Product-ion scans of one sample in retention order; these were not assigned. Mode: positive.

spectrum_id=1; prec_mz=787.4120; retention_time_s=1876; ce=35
769.420=100%;
636.104=28%;
625.131=22%;
615.532=86%;
607.274=22%;
604.566=45%;
575.140=38%;
553.617=54%;
549.368=21%;
295.288=21%

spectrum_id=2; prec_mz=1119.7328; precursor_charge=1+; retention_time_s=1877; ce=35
1038.174=24%;
957.425=80%;
956.510=55%;
941.254=19%;
920.494=24%;
795.291=100%;
777.586=25%;
775.731=13%;
435.411=13%;
324.984=16%

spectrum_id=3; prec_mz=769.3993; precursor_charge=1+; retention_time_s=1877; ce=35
751.158=100%;
747.123=17%;
733.161=17%;
697.691=15%;
607.411=68%;
589.422=15%;
571.095=19%;
553.424=15%;
463.065=17%;
395.287=14%

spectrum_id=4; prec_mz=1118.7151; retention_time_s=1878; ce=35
1068.388=37%;
1064.583=10%;
1020.634=7%;
956.405=100%;
955.789=10%;
938.236=26%;
851.338=9%;
794.451=36%;
776.095=10%;
673.661=9%

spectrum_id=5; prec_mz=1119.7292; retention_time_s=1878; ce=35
1101.299=38%;
1065.493=41%;
957.418=60%;
956.815=62%;
939.486=24%;
921.842=23%;
795.359=100%;
706.180=16%;
656.486=16%;
655.662=18%

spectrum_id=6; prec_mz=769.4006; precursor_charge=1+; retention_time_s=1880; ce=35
751.251=100%;
733.328=22%;
649.469=10%;
607.305=48%;
589.247=31%;
479.459=10%;
463.208=21%;
444.837=14%;
377.293=10%;
267.173=18%

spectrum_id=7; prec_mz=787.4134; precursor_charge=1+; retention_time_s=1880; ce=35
769.640=100%;
768.740=64%;
749.385=59%;
640.191=59%;
628.164=74%;
626.374=51%;
607.395=71%;
548.193=87%;
504.054=51%;
478.257=49%

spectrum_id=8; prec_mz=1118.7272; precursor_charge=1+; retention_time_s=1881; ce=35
1083.624=12%;
957.257=100%;
956.286=25%;
939.229=10%;
921.530=20%;
836.339=9%;
795.311=39%;
794.587=30%;
793.865=8%;
674.552=9%

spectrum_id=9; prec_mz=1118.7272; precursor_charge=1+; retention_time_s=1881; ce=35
1100.495=5%;
1082.394=10%;
956.327=100%;
955.367=13%;
920.645=7%;
902.433=8%;
818.504=4%;
794.365=63%;
705.466=11%;
673.281=10%

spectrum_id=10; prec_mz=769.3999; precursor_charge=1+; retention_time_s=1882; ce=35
751.312=100%;
733.251=26%;
697.160=8%;
695.056=6%;
607.194=30%;
589.197=7%;
571.160=9%;
553.474=18%;
463.541=13%;
267.299=7%

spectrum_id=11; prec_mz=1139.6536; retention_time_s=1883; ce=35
1122.634=1%;
1121.557=36%;
1111.606=3%;
1082.541=2%;
1081.545=100%;
1053.500=2%;
1010.564=4%

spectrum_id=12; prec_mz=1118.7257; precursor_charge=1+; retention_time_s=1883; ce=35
1082.322=8%;
956.349=100%;
955.719=26%;
938.382=5%;
920.500=10%;
902.298=6%;
818.440=6%;
794.318=78%;
793.415=12%;
705.426=7%

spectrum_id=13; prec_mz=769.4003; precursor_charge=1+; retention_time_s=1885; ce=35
751.200=100%;
746.316=10%;
733.331=14%;
694.680=11%;
607.284=53%;
571.341=13%;
463.224=27%;
395.074=12%;
285.260=13%;
267.203=13%

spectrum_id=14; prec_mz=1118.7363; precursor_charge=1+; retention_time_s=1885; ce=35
1082.396=5%;
956.273=100%;
920.295=7%;
902.402=5%;
884.596=3%;
818.401=5%;
794.424=63%;
793.593=10%;
776.174=4%;
705.564=5%

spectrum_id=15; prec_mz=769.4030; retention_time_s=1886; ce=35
752.246=16%;
751.284=100%;
733.094=38%;
686.356=23%;
657.489=17%;
656.323=19%;
607.326=74%;
555.378=18%;
463.292=40%;
269.230=23%

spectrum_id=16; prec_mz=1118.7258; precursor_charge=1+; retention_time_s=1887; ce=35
1082.306=7%;
956.361=100%;
955.584=10%;
920.326=7%;
902.404=7%;
794.397=67%;
793.670=9%;
776.378=6%;
705.469=6%;
673.382=5%

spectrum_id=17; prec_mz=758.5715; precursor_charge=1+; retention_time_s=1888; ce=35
740.490=31%;
726.012=24%;
646.818=17%;
617.640=18%;
596.508=19%;
578.266=25%;
502.579=85%;
496.387=100%;
478.431=47%;
281.065=23%

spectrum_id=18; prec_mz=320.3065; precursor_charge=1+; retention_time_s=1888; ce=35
302.305=100%;
300.247=9%;
284.285=41%;
282.347=8%

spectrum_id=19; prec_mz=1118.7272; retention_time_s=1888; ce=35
1082.326=4%;
956.253=100%;
920.459=9%;
902.348=3%;
836.224=4%;
818.369=5%;
794.317=72%;
776.362=5%;
705.361=7%;
673.146=3%

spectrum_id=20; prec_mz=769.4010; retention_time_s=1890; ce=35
751.260=100%;
733.333=64%;
623.893=21%;
607.277=90%;
541.318=39%;
481.260=20%;
463.243=20%;
445.547=21%;
339.260=17%;
331.313=19%

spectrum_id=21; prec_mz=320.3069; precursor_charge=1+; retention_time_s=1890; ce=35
302.277=100%;
300.223=8%;
284.298=40%

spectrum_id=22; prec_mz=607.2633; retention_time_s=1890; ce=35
575.221=3%;
396.288=10%;
395.228=100%;
364.217=1%;
363.202=8%;
265.160=1%;
195.115=1%

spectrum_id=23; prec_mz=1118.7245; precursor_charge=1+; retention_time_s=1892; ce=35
1099.967=3%;
1082.543=4%;
956.341=100%;
938.521=4%;
920.463=5%;
902.234=4%;
794.337=48%;
793.674=14%;
776.374=4%;
705.378=5%

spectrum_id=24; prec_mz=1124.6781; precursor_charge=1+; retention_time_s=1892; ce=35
1106.556=27%;
1096.743=4%;
1067.536=3%;
1066.614=100%;
1065.601=11%;
1038.663=3%;
995.633=7%;
994.485=1%;
899.632=1%;
864.529=2%

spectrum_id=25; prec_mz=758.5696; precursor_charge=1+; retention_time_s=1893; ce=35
740.340=100%;
687.333=38%;
619.511=29%;
602.389=26%;
575.996=35%;
565.569=26%;
502.323=99%;
496.468=97%;
478.462=27%;
265.119=43%

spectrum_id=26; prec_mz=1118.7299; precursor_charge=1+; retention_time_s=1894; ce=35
1082.371=11%;
956.188=100%;
920.683=5%;
902.147=4%;
818.490=3%;
794.586=33%;
793.914=31%;
776.278=8%;
758.166=4%;
705.563=4%

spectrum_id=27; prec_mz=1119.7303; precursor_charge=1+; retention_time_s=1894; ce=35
1100.844=8%;
957.424=90%;
956.175=13%;
939.021=10%;
921.315=11%;
903.826=8%;
885.528=11%;
795.383=100%;
794.304=19%;
674.282=12%

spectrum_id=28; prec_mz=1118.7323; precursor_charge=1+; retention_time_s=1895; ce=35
1064.424=4%;
956.360=71%;
920.455=5%;
902.392=8%;
879.759=5%;
836.573=11%;
794.149=100%;
776.216=8%;
763.521=5%;
761.474=4%

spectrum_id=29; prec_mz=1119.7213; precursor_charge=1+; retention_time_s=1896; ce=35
1083.523=9%;
957.289=100%;
956.356=22%;
938.520=13%;
911.005=12%;
837.448=24%;
795.336=25%;
794.588=10%;
778.444=11%;
626.345=10%

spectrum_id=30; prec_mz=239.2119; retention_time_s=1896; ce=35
230.022=21%;
221.204=100%;
211.061=34%;
208.109=49%;
203.074=20%;
193.096=24%;
182.977=21%;
163.175=86%;
133.092=60%;
122.112=21%

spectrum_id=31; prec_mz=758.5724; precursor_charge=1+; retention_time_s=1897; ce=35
740.182=42%;
722.174=33%;
686.986=54%;
648.708=26%;
628.055=40%;
502.329=69%;
496.526=78%;
478.326=89%;
386.472=100%;
281.109=40%

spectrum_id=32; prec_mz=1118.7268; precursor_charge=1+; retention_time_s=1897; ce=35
1082.512=15%;
956.242=100%;
938.325=30%;
902.545=11%;
836.402=8%;
794.480=22%;
776.457=12%;
741.378=6%;
687.547=8%;
648.495=15%

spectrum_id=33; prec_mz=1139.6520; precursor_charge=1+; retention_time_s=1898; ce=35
1121.540=34%;
1111.616=4%;
1082.541=3%;
1081.521=100%;
1053.516=3%;
1010.492=4%;
914.467=1%;
879.487=1%

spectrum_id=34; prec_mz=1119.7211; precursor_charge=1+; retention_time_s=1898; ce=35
1048.219=21%;
1038.720=30%;
957.079=100%;
921.469=37%;
797.673=27%;
795.438=69%;
794.421=78%;
706.505=24%;
591.027=49%;
441.237=20%

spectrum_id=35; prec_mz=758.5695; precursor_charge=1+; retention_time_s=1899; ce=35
740.115=100%;
717.157=17%;
685.290=18%;
617.347=11%;
578.369=9%;
575.512=38%;
520.511=19%;
496.488=56%;
446.397=18%;
378.687=9%

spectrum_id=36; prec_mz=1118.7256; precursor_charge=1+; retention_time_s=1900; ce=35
1100.745=4%;
1022.540=9%;
989.329=5%;
956.390=100%;
940.401=9%;
938.468=7%;
794.617=33%;
793.201=6%;
714.731=6%;
705.084=6%

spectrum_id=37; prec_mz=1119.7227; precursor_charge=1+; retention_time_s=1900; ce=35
1101.085=24%;
1059.453=36%;
957.331=100%;
939.277=22%;
902.414=33%;
875.699=34%;
841.240=29%;
795.489=86%;
776.367=21%;
655.704=54%

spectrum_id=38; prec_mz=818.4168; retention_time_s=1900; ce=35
801.102=17%;
786.554=100%;
778.448=15%;
777.840=32%;
744.246=9%;
736.966=21%;
736.325=37%;
680.001=42%;
666.007=17%;
472.237=8%

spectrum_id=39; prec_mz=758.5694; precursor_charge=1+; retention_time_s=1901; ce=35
745.496=58%;
720.697=18%;
614.179=19%;
609.489=25%;
596.308=29%;
581.656=16%;
575.366=16%;
502.422=100%;
496.361=64%;
478.392=57%

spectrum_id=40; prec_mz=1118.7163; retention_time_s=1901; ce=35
1100.691=7%;
956.242=100%;
938.518=13%;
936.849=8%;
920.458=8%;
794.704=14%;
794.011=54%;
793.152=7%;
776.655=10%;
705.214=11%

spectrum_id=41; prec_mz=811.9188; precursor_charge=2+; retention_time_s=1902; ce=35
1166.505=17%;
794.071=13%;
789.036=29%;
738.027=19%;
737.366=100%;
736.673=37%;
723.230=17%;
680.815=33%;
680.164=29%;
666.962=16%

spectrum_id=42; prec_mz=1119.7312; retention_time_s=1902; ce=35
1075.329=18%;
957.289=54%;
939.547=16%;
921.227=29%;
873.041=15%;
795.459=100%;
793.049=16%;
656.402=15%;
638.514=30%;
520.294=17%

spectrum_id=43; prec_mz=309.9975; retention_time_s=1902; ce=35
282.026=100%;
268.030=42%;
247.007=8%;
246.020=57%;
245.073=5%;
244.062=29%;
208.057=6%;
204.073=15%;
201.958=8%;
176.959=6%

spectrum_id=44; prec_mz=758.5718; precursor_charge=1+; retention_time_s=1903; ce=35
740.155=83%;
630.215=29%;
612.198=55%;
553.359=55%;
502.344=100%;
496.550=97%;
478.064=62%;
373.789=42%;
341.058=53%;
281.313=30%

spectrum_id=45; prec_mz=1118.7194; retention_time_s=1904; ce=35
956.228=100%;
938.362=10%;
872.477=8%;
818.261=7%;
794.271=91%;
784.523=6%;
740.434=6%;
704.578=8%;
615.747=12%;
562.472=7%

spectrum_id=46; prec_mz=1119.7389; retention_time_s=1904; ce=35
1008.417=14%;
957.163=100%;
939.374=14%;
936.296=13%;
921.432=11%;
902.630=10%;
806.090=7%;
795.465=26%;
723.918=9%;
672.212=15%

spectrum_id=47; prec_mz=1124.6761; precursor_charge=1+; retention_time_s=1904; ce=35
1106.626=26%;
1105.737=3%;
1096.632=3%;
1067.646=4%;
1066.598=100%;
1065.739=19%;
1038.771=3%;
995.581=6%;
994.627=2%;
864.452=3%

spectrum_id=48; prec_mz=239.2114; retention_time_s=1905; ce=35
221.149=100%;
211.238=11%;
208.105=20%;
207.102=21%;
198.040=19%;
195.173=16%;
183.111=30%;
177.105=18%;
163.051=66%;
133.010=37%

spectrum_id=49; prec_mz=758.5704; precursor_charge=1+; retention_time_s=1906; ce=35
740.369=83%;
722.311=43%;
709.006=52%;
669.590=28%;
617.338=35%;
596.265=95%;
504.050=26%;
502.515=45%;
496.249=100%;
478.421=41%

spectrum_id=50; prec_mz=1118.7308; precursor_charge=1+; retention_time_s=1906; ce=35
980.594=15%;
956.207=100%;
920.218=20%;
896.192=9%;
836.216=11%;
795.323=15%;
794.362=55%;
776.333=19%;
653.286=10%;
539.040=12%

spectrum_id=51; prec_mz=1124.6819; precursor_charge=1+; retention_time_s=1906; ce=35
1106.615=27%;
1105.670=4%;
1096.640=3%;
1067.519=4%;
1066.630=100%;
1065.627=28%;
1038.689=3%;
995.542=7%;
994.503=3%;
864.451=2%

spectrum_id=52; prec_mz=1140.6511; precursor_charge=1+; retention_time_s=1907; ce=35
1122.588=48%;
1121.587=18%;
1112.673=3%;
1111.775=2%;
1083.699=3%;
1082.614=100%;
1081.567=59%;
1054.540=4%;
1011.630=5%;
1010.589=2%

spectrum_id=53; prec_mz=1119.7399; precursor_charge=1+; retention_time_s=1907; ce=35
1064.190=12%;
1059.509=10%;
957.440=100%;
939.103=11%;
931.621=13%;
906.809=16%;
800.798=17%;
795.595=49%;
777.413=9%;
656.356=8%

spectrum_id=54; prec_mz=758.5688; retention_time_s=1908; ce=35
740.513=100%;
715.380=40%;
683.547=46%;
642.526=30%;
575.640=30%;
522.178=34%;
502.245=100%;
496.280=69%;
478.397=43%;
281.199=78%

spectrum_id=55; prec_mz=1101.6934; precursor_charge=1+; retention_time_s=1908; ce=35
1084.529=55%;
1044.364=29%;
892.865=12%;
666.217=100%;
665.273=77%;
648.307=27%;
647.285=22%;
607.237=10%;
486.180=15%;
485.224=14%

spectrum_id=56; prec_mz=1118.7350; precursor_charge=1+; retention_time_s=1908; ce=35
1100.456=30%;
956.306=100%;
955.625=39%;
938.050=24%;
902.313=11%;
872.549=10%;
817.318=11%;
794.232=25%;
793.242=13%;
663.582=12%

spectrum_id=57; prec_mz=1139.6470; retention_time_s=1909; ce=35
1121.600=40%;
1111.657=3%;
1082.494=3%;
1081.535=100%;
1077.652=1%;
1053.510=2%;
1010.540=4%;
914.515=1%

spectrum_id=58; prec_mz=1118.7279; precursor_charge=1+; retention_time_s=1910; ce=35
1100.350=23%;
1064.717=39%;
962.462=15%;
956.216=81%;
938.278=14%;
902.255=28%;
794.418=100%;
682.229=17%;
673.611=13%;
655.345=16%

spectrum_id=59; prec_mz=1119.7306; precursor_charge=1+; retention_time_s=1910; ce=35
1101.646=46%;
990.708=30%;
985.735=29%;
957.520=100%;
941.383=36%;
837.349=26%;
739.714=54%;
723.725=35%;
656.227=56%;
372.455=45%

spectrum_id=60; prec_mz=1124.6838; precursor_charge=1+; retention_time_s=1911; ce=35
1106.658=23%;
1106.027=5%;
1096.655=4%;
1067.631=3%;
1066.575=100%;
1065.796=18%;
1062.808=1%;
1038.630=4%;
995.564=8%;
864.536=2%

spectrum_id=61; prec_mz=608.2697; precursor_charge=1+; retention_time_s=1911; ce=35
577.284=11%;
563.314=11%;
562.259=12%;
448.222=61%;
436.127=7%;
397.231=21%;
396.256=27%;
395.222=100%;
368.139=7%;
195.103=7%

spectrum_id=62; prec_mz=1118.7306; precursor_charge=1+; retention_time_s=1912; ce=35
956.644=17%;
956.026=100%;
941.771=9%;
920.270=10%;
794.456=70%;
729.176=14%;
717.147=11%;
673.276=24%;
655.750=9%;
423.475=12%

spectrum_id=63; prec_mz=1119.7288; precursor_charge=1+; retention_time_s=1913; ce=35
1083.536=16%;
957.371=100%;
956.584=8%;
877.256=7%;
795.389=36%;
794.236=15%;
705.359=6%;
683.236=8%;
610.082=8%;
493.325=14%

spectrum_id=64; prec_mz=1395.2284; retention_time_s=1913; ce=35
1358.881=49%;
1336.855=22%;
1274.698=19%;
1264.515=37%;
1052.054=100%

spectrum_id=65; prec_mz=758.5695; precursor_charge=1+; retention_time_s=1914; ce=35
740.187=88%;
722.347=26%;
654.224=18%;
593.964=60%;
585.691=18%;
502.375=45%;
496.409=69%;
478.394=100%;
356.239=35%;
347.051=31%

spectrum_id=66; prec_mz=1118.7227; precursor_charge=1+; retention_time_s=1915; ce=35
1082.373=8%;
1029.797=7%;
979.864=12%;
956.141=100%;
938.465=17%;
919.719=8%;
794.413=81%;
758.531=9%;
632.410=13%;
326.313=19%

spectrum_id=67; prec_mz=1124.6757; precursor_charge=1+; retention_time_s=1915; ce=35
1106.625=26%;
1105.635=12%;
1096.583=4%;
1095.569=3%;
1067.543=3%;
1066.604=100%;
1065.630=59%;
1038.558=4%;
995.514=6%;
994.528=4%

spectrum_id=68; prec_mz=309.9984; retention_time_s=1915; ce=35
282.031=100%;
267.979=46%;
247.089=8%;
246.088=55%;
244.053=25%;
209.142=7%;
208.107=5%;
204.003=19%;
202.004=9%;
177.103=5%

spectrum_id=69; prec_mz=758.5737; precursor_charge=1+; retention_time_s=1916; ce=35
740.539=22%;
677.198=34%;
640.304=86%;
635.396=31%;
596.327=64%;
502.387=100%;
496.314=90%;
478.218=31%;
469.448=20%;
281.252=20%

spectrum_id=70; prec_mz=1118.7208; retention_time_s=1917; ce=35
1101.405=9%;
1029.535=13%;
956.412=78%;
955.795=47%;
903.442=7%;
902.396=34%;
794.205=100%;
717.274=21%;
705.557=15%;
637.401=15%

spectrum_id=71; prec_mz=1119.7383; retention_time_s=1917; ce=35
1101.652=56%;
1083.502=29%;
1012.425=18%;
1003.670=28%;
999.310=45%;
957.251=100%;
956.513=23%;
819.398=21%;
795.325=80%;
731.550=36%

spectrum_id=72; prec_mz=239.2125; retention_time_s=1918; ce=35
230.105=34%;
226.899=14%;
224.122=18%;
221.048=100%;
211.142=32%;
203.050=46%;
170.099=16%;
169.122=17%;
166.156=19%;
89.035=17%

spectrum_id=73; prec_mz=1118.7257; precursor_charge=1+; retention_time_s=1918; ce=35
1082.507=16%;
1064.400=25%;
1058.649=17%;
977.573=8%;
956.380=100%;
955.678=26%;
794.257=58%;
776.350=12%;
731.209=12%;
681.386=13%

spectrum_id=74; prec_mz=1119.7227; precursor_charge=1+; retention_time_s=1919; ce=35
1065.114=22%;
1020.421=65%;
973.298=25%;
957.238=100%;
956.168=32%;
837.444=19%;
795.338=75%;
779.678=27%;
682.317=35%;
648.468=22%

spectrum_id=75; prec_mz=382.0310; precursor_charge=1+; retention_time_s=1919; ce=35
313.901=100%

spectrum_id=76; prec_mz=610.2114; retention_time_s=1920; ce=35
578.258=30%;
577.315=15%;
449.244=84%;
448.247=100%;
436.168=15%;
398.250=84%;
397.317=93%;
366.212=13%;
365.148=12%;
194.994=22%

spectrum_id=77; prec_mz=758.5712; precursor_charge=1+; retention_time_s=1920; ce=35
740.832=27%;
740.184=27%;
722.439=32%;
654.431=27%;
597.076=31%;
532.534=61%;
502.301=100%;
496.215=49%;
478.360=30%;
427.773=43%

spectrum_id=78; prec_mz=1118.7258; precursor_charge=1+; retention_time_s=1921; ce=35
1100.438=28%;
1082.588=30%;
1074.393=7%;
956.327=100%;
920.351=21%;
794.381=71%;
776.220=7%;
671.647=12%;
598.413=6%;
596.570=6%

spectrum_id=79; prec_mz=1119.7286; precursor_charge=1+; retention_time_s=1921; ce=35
1101.437=9%;
1083.435=10%;
957.455=100%;
939.233=6%;
893.433=7%;
890.385=12%;
826.220=41%;
795.119=49%;
386.887=4%;
335.010=4%

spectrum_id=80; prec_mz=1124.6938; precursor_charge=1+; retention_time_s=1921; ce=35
1106.579=30%;
1096.575=4%;
1067.691=4%;
1066.657=100%;
1065.885=16%;
1038.746=4%;
995.583=7%;
994.724=1%;
899.466=2%;
864.604=2%

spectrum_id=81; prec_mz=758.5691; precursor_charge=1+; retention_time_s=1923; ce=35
740.328=38%;
736.469=53%;
666.203=28%;
658.292=29%;
654.347=46%;
597.211=39%;
575.614=39%;
502.493=69%;
496.339=72%;
478.348=100%

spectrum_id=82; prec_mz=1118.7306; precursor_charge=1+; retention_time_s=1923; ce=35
1100.310=18%;
956.305=100%;
944.255=11%;
938.661=8%;
920.535=25%;
868.688=17%;
794.399=18%;
776.226=19%;
759.433=7%;
660.547=9%

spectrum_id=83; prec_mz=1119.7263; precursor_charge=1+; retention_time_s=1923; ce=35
1095.209=27%;
1086.959=15%;
1058.652=12%;
1018.060=10%;
990.816=24%;
957.287=100%;
902.686=9%;
795.251=34%;
794.149=12%;
706.465=17%

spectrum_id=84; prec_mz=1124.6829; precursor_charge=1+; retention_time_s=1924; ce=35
1106.615=25%;
1105.653=10%;
1096.677=3%;
1067.656=3%;
1066.592=100%;
1065.566=37%;
1062.592=2%;
1038.574=3%;
995.574=5%;
994.516=3%

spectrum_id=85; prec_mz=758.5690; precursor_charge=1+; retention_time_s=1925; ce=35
740.108=24%;
736.612=41%;
687.967=37%;
630.952=26%;
596.302=26%;
578.399=46%;
549.660=53%;
502.298=100%;
496.453=36%;
478.340=51%

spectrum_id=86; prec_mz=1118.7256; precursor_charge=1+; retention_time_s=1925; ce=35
1100.168=40%;
1031.559=12%;
956.279=100%;
938.653=8%;
937.845=11%;
836.308=15%;
794.346=71%;
759.553=13%;
758.678=14%;
688.507=8%

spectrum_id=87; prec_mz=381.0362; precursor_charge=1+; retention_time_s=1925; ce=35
363.329=1%;
312.958=100%;
311.931=32%

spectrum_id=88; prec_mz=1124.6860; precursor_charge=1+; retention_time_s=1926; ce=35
1106.649=22%;
1105.807=4%;
1096.586=3%;
1067.543=3%;
1066.644=100%;
1065.830=21%;
1038.617=3%;
995.647=7%;
994.753=2%;
864.515=2%

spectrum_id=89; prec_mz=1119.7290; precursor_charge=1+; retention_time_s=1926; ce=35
1083.527=8%;
1022.475=8%;
957.449=100%;
956.647=27%;
861.111=10%;
819.363=8%;
795.311=51%;
794.454=17%;
777.175=14%;
674.349=10%

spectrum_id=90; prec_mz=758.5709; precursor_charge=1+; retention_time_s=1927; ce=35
740.421=49%;
726.357=47%;
722.461=59%;
697.514=42%;
677.313=46%;
596.443=81%;
502.283=98%;
496.309=100%;
478.658=57%;
378.977=50%

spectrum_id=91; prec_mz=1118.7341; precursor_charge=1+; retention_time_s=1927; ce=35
1082.552=12%;
956.307=100%;
938.476=8%;
920.470=16%;
902.479=7%;
818.322=5%;
794.427=85%;
776.327=7%;
705.262=6%;
673.318=4%

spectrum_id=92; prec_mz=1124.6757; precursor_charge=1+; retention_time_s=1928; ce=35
1106.635=22%;
1105.733=14%;
1096.745=4%;
1067.629=3%;
1066.571=100%;
1065.583=56%;
1038.625=5%;
995.555=9%;
994.563=4%;
864.558=2%

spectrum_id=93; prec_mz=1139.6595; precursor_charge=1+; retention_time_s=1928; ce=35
1122.589=1%;
1121.577=39%;
1111.550=2%;
1082.630=4%;
1081.561=100%;
1053.517=4%;
1010.552=4%;
914.491=1%

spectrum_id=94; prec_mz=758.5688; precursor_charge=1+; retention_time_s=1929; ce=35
740.458=26%;
726.139=25%;
571.599=16%;
502.278=74%;
496.281=100%;
478.488=29%;
434.535=20%;
428.936=22%;
281.261=28%;
265.004=17%

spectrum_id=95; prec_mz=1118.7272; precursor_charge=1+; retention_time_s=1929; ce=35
1082.471=3%;
956.358=100%;
938.346=3%;
920.372=9%;
902.374=9%;
836.392=5%;
794.297=88%;
776.756=4%;
705.434=7%;
673.429=4%

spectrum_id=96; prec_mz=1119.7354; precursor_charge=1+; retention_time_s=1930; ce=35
1083.266=8%;
957.265=100%;
956.280=11%;
921.452=7%;
903.274=9%;
885.412=5%;
795.415=75%;
794.357=15%;
706.475=6%;
673.993=3%

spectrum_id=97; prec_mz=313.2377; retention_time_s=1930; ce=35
295.204=100%;
285.097=1%;
277.216=11%;
259.285=1%;
247.170=1%

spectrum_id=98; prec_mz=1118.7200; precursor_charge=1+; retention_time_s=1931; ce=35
1082.385=8%;
956.390=100%;
938.273=4%;
920.400=6%;
902.633=4%;
818.398=7%;
794.383=66%;
776.349=5%;
705.443=8%;
673.319=4%

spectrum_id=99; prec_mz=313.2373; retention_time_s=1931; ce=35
295.214=100%;
277.205=10%;
247.093=1%

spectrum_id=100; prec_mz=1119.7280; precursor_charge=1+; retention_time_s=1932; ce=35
1083.382=10%;
957.406=100%;
956.802=30%;
921.430=13%;
903.356=8%;
795.323=71%;
794.318=9%;
777.362=6%;
706.291=12%;
674.397=5%

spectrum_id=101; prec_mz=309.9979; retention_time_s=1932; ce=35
281.996=100%;
267.918=43%;
247.150=9%;
245.995=59%;
244.017=27%;
209.177=7%;
208.176=5%;
203.931=18%;
202.021=9%;
177.061=5%

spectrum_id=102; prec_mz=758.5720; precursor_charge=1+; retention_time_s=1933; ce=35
740.512=20%;
726.220=32%;
701.181=20%;
617.186=17%;
578.561=15%;
570.574=12%;
564.442=14%;
520.292=48%;
502.589=22%;
496.415=100%

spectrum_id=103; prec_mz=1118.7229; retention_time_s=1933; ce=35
1082.445=5%;
956.247=100%;
938.368=5%;
920.491=9%;
902.171=4%;
818.178=5%;
794.334=71%;
776.560=5%;
705.424=6%;
673.418=6%

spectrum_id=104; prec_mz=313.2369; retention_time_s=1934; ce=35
295.175=100%;
285.014=2%;
277.225=11%

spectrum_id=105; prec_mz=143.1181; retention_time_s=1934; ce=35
125.064=100%;
115.068=6%;
107.073=8%;
102.109=8%;
99.007=1%;
98.126=2%;
85.108=3%;
81.031=2%;
59.959=1%

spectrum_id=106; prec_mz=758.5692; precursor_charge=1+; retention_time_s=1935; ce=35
725.989=18%;
722.315=12%;
697.886=23%;
596.378=13%;
586.396=17%;
540.413=15%;
502.274=76%;
496.417=100%;
478.401=58%;
434.073=13%

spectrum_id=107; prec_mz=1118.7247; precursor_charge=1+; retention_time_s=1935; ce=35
1082.287=5%;
956.337=100%;
937.973=3%;
920.474=9%;
902.264=5%;
818.514=5%;
794.331=82%;
776.241=8%;
705.313=9%;
673.292=6%

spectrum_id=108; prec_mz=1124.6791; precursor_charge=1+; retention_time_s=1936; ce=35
1106.615=27%;
1105.642=12%;
1096.629=5%;
1095.627=2%;
1067.519=4%;
1066.612=100%;
1065.625=56%;
1038.656=4%;
995.516=7%;
994.569=4%

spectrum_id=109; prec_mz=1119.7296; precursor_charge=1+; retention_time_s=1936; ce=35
1083.346=6%;
1065.473=2%;
957.299=100%;
939.282=3%;
921.373=7%;
903.388=4%;
795.270=64%;
777.409=5%;
706.432=9%;
674.461=3%

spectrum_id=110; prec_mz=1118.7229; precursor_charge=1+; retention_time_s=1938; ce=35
1100.419=4%;
1082.357=13%;
956.308=100%;
938.350=6%;
920.104=5%;
902.425=13%;
884.408=6%;
794.305=68%;
705.318=5%;
671.495=4%

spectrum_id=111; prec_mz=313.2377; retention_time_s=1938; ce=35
295.217=100%;
285.083=4%;
277.238=12%;
271.127=2%;
248.134=1%;
247.047=3%

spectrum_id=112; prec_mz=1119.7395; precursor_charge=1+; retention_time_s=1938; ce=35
1083.119=4%;
957.354=100%;
921.326=6%;
903.482=6%;
837.274=3%;
819.401=3%;
795.305=58%;
777.322=5%;
706.392=7%;
674.362=4%

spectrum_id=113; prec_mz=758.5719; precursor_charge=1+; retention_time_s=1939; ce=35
743.633=70%;
740.281=53%;
734.969=22%;
725.556=32%;
714.647=50%;
617.425=28%;
554.025=59%;
514.395=25%;
502.396=100%;
478.317=75%

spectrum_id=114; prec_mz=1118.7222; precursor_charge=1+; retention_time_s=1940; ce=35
1064.587=12%;
956.248=99%;
936.032=8%;
920.557=13%;
836.465=17%;
818.750=6%;
794.262=100%;
705.537=12%;
673.492=24%;
513.915=9%

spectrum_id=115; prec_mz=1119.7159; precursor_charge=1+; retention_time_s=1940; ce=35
1083.447=6%;
957.237=100%;
939.471=4%;
921.414=7%;
903.317=5%;
795.279=54%;
794.591=4%;
777.423=5%;
706.328=13%;
674.310=4%

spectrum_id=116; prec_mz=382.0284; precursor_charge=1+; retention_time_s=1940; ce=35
363.291=1%;
313.908=100%

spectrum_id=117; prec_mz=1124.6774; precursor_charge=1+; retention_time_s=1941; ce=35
1106.615=25%;
1105.657=13%;
1096.520=3%;
1067.671=3%;
1066.597=100%;
1065.572=56%;
1038.573=3%;
1037.567=3%;
995.577=7%;
994.559=5%

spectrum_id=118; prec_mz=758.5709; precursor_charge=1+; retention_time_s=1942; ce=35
740.076=19%;
677.337=17%;
613.770=56%;
596.018=25%;
560.107=48%;
559.458=52%;
502.372=100%;
496.326=58%;
478.255=29%;
324.958=17%

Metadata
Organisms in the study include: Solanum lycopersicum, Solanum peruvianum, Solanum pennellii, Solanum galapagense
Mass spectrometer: LTQ-FT (Thermo Fisher Scientific)
Run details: organism: Solanum pimpinellifolium; tissue: fruit; cultivar: LA1589
Title: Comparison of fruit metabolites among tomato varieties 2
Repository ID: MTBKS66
